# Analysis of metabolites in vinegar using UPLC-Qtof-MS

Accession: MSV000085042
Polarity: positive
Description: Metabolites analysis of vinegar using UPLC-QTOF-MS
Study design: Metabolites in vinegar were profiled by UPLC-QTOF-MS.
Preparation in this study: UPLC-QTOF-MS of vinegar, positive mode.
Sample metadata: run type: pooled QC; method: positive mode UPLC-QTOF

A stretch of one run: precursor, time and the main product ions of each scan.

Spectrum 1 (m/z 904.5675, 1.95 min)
#1 184.074, 2
#2 629.564, 11
#3 780.550, 13
#4 806.549, 18
#5 806.595, 8
#6 808.577, 18
#7 886.581, 11
#8 887.581, 11
#9 888.563, 7
#10 888.586, 11
#11 904.559, 100

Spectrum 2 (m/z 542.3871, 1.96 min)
#1 89.062, 6
#2 103.039, 7
#3 133.088, 4
#4 140.032, 2
#5 155.042, 4
#6 177.113, 4
#7 184.098, 4
#8 191.079, 4
#9 207.030, 4
#10 313.064, 5
#11 334.066, 100
#12 385.214, 16
#13 412.254, 6
#14 510.091, 5

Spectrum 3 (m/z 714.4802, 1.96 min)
#1 89.062, 9
#2 133.084, 22
#3 177.106, 7
#4 184.074, 36
#5 265.165, 7
#6 309.186, 4
#7 337.280, 4
#8 547.315, 3
#9 547.345, 33
#10 559.493, 5
#11 564.333, 7
#12 564.365, 5
#13 573.492, 100
#14 679.492, 7

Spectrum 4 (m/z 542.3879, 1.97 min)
#1 103.038, 17
#2 133.086, 18
#3 133.099, 6
#4 147.068, 10
#5 159.112, 10
#6 171.116, 9
#7 177.112, 7
#8 183.117, 7
#9 187.148, 9
#10 213.165, 11
#11 247.178, 17
#12 319.250, 12
#13 355.265, 100
#14 355.297, 7

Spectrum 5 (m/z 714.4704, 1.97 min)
#1 177.127, 4
#2 184.075, 20
#3 573.459, 7
#4 573.494, 52
#5 635.385, 13
#6 635.412, 6
#7 714.473, 100

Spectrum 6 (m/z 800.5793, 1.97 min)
#1 184.073, 25
#2 714.456, 2
#3 782.573, 100
#4 800.591, 78

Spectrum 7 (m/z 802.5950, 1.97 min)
#1 184.073, 20
#2 743.456, 2
#3 782.575, 22
#4 784.591, 100
#5 800.590, 22
#6 800.663, 2
#7 802.602, 76

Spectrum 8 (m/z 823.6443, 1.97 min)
#1 184.073, 15
#2 185.074, 2
#3 550.509, 5
#4 552.520, 1
#5 663.444, 3
#6 784.597, 100
#7 796.550, 3
#8 800.109, 3
#9 802.543, 10
#10 802.591, 46
#11 802.644, 2
#12 805.550, 10
#13 805.574, 6
#14 823.642, 21

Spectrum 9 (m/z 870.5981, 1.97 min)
#1 184.079, 30
#2 573.502, 14
#3 764.527, 8
#4 805.561, 17
#5 823.552, 100
#6 823.645, 26

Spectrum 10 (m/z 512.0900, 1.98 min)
#1 155.034, 2
#2 197.045, 1
#3 313.055, 3
#4 331.069, 3
#5 333.067, 2
#6 334.059, 18
#7 335.072, 2
#8 336.060, 100
#9 338.266, 1
#10 340.282, 1
#11 357.086, 1
#12 378.069, 1
#13 510.101, 1
#14 512.095, 14

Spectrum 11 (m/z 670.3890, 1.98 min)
#1 353.219, 5
#2 635.372, 11
#3 635.403, 16
#4 637.090, 11
#5 652.437, 15
#6 670.390, 100

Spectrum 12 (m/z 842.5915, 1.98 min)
#1 184.073, 13
#2 452.181, 1
#3 573.491, 2
#4 714.461, 5
#5 714.524, 4
#6 824.520, 1
#7 824.590, 16
#8 824.617, 3
#9 842.603, 100
